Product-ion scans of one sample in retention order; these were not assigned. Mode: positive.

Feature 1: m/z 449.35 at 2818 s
99.1239:32 109.0991:6 141.1726:93 142.1715:79 149.0252:11 150.0148:5 151.1552:9 179.1840:5 289.1599:44 290.2094:95 291.1757:100 307.1694:7 308.2330:28 309.2195:33 391.4383:28 431.4619:70

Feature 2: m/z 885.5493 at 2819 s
95.0849:6 184.0733:23 189.1635:5 203.1793:5 227.2003:5 265.2502:6 269.2262:19 283.0191:65 287.2364:14 295.2609:6 309.2800:7 339.2896:31 343.2640:17 399.8243:4 531.7979:4 551.4890:4 569.4928:7 603.5334:12 607.5101:5 625.5186:100 792.5982:5

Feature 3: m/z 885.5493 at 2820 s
339.3339:6 343.3916:4 625.5977:100 867.5848:5

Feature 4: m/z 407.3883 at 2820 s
95.0854:56 97.1010:24 109.0648:15 109.1011:77 111.0805:14 111.1167:26 113.0597:100 123.0805:31 123.1169:73 127.0754:32 137.0962:37 137.1326:68 141.0912:27 151.1120:28 151.1483:60 155.1068:42 165.1276:21 165.1641:31 169.1226:23 179.1432:26 179.1797:21 183.1385:21 193.1588:17 197.1541:20 207.1741:14 211.1696:15 389.3778:25 407.3885:38

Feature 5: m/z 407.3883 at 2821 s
123.1233:9 137.0998:11 151.1506:11 169.1862:12 179.1604:11 183.2314:12 193.1834:9 197.2150:15 207.2023:11 211.1671:16 221.2490:10 225.1661:26 235.2325:7 239.2175:25 249.2202:8 253.2349:23 263.3053:8 267.2198:34 281.2314:29 295.2216:26 309.3008:23 323.2879:36 333.3671:10 337.3017:19 351.3536:18 361.3720:23 371.3644:9 389.4012:100

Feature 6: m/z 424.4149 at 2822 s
125.1034:5 366.3862:13 368.2862:11 369.1801:16 382.4001:10 388.4803:10 396.4508:11 406.3998:81 407.3826:100

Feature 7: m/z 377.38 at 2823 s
85.0797:6 95.1115:8 97.0872:11 111.1198:11 121.0942:7 123.1160:20 125.1462:11 135.0189:5 139.0527:6 149.1369:12 151.1174:8 163.1852:6 165.1365:7 167.1389:43 177.1580:12 179.2240:6 191.2029:35 193.1646:4 205.1814:9 209.2357:7 233.1840:10 303.2475:4 319.3185:12 359.3753:100

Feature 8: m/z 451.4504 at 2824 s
95.1305:5 99.1017:7 109.1121:11 123.1077:13 125.1237:9 137.1132:8 139.1486:6 151.1339:20 153.1802:6 165.1762:8 179.1332:6 191.2130:5 193.1875:14 207.2367:5 291.2698:5 391.3673:5 395.2909:5 415.4630:16 433.4604:100

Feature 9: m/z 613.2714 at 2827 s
239.2260:49 340.0325:21 595.0627:8 596.2042:100

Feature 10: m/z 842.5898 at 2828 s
184.0687:7 655.6064:10 656.5673:20 657.6249:96 662.5967:6 787.5101:24 806.6931:13 808.6801:31 824.5917:100

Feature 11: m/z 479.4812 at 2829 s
109.1063:25 111.1281:19 123.1250:22 125.1121:24 137.1159:19 139.1191:13 140.1517:13 151.1446:34 153.1516:9 165.1595:16 179.1694:16 191.2160:11 193.2063:28 221.2491:4 233.2239:7 275.3197:6 423.1594:14 433.4860:13 434.4240:5 443.5079:26 461.5076:73 462.4114:100

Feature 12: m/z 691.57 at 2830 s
125.0001:4 184.0737:100 185.0774:29 186.0780:12

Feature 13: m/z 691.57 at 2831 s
184.0431:100 185.0247:32 186.0558:14 673.6240:20

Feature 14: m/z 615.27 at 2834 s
239.2159:25 240.2730:5 341.2206:9 342.0228:11 596.7919:11 598.1327:100 607.1335:6

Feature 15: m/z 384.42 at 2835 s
212.2120:92 268.3020:11 282.2591:4 328.3128:20 338.3180:5 354.3544:19 366.3922:100 367.4140:10

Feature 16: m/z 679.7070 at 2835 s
184.0737:81 185.0773:17 340.3574:100 423.3224:8

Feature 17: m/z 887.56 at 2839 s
109.1019:11 154.0777:9 184.0735:61 185.8783:10 227.2009:77 243.9241:10 255.2342:28 269.2267:27 283.0189:100 283.2647:29 287.2382:32 309.2790:23 311.2945:40 341.3055:85 343.2645:41 354.7389:8 377.6632:10 385.9210:11 576.8414:11 605.5475:28 627.5319:49 653.6880:10 659.4361:9 673.9523:8

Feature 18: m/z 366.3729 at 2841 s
95.0855:11 97.1011:18 100.0756:6 109.1013:10 111.0806:5 111.1169:13 114.0915:10 121.1014:7 123.1170:6 125.0964:5 125.1327:5 128.1073:10 135.1171:12 139.1121:5 142.1230:7 149.1329:12 156.1388:6 163.1484:8 170.1544:6 177.1643:5 184.1700:5 198.1857:6 212.2015:6 226.2172:5 240.2326:5 331.3366:32 349.3473:36 366.3745:100

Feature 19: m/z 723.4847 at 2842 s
146.9819:10 184.0736:100 185.0774:21 186.0776:10 309.2794:13 540.4758:93 664.4694:35

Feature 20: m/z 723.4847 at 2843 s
184.0815:8 362.2570:5 538.5527:8 540.6202:7 664.5541:100 665.4739:6 705.6650:11 706.6025:11

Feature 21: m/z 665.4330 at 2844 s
591.4086:12 609.3657:36 647.4658:100

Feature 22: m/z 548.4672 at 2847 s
205.2639:9 210.1529:16 225.2683:10 227.2058:9 377.2928:11 457.5096:24 473.4080:9 492.3520:6 493.3186:36 502.5931:11 512.5428:14 513.3859:5 516.5144:5 530.4578:100 531.5605:52

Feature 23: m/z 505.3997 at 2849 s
137.1146:18 153.1152:20 179.1749:15 213.2184:30 235.2122:27 239.1362:16 305.3356:33 309.3165:49 311.2057:20 315.7014:19 343.2096:20 349.3626:30 361.4424:22 389.4473:27 395.1926:37 401.4951:28 407.3941:38 417.4425:21 423.4314:19 435.4484:33 445.4235:55 447.5172:43 448.6514:16 449.4276:100 469.4461:60 477.4738:35 488.5570:64 496.9736:29

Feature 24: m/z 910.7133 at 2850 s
95.0855:5 133.0864:10 184.0733:9 227.2015:10 255.2323:33 265.0092:5 283.0193:100 283.2637:54 284.0220:16 311.2946:31 341.3063:7 342.3088:5 628.5401:10 650.5201:15

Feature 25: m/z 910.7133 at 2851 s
255.2377:16 283.1393:64 283.9669:11 311.3511:25 628.7001:13 629.6387:5 649.6348:19 650.6272:100 651.6399:71 880.6741:9 881.2953:6 892.9478:8 893.8458:15

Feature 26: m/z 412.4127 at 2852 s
123.1501:13 146.0877:5 167.1444:15 301.2517:5 342.4052:5 359.4362:12 377.3626:97 394.4837:100 395.4265:65

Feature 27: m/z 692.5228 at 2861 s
184.0855:100 185.0434:13 354.3928:15

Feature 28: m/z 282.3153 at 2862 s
122.9457:7 125.1353:5 163.1920:7 165.1333:6 198.0958:4 206.2251:5 207.1681:4 208.0959:12 226.2421:8 247.2921:39 264.2118:27 265.2208:100

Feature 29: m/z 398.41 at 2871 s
109.1297:13 127.1009:18 128.1068:13 145.0687:5 282.2607:4 298.2808:5 299.1612:16 300.2877:6 327.0811:5 342.4196:9 352.4090:10 354.4223:20 356.4344:10 363.4271:8 367.4370:12 370.3893:43 371.3928:5 380.3760:100 381.3084:28 398.4120:20

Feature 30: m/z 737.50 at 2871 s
184.0737:100 185.0774:7 199.1698:6 227.2011:92 228.2043:46 255.2323:85 256.2355:54 257.2387:4 281.2478:5 283.2635:6 309.2794:7

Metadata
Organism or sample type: Homo sapiens
Mass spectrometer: LTQ Orbitrap Velos
Preparation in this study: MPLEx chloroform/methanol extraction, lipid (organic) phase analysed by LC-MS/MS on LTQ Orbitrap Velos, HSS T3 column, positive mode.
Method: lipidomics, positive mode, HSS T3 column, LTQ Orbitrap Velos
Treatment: mock infection
Extract: MPLEx chloroform phase (lipids)
Material: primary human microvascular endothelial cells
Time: 36 h
Title: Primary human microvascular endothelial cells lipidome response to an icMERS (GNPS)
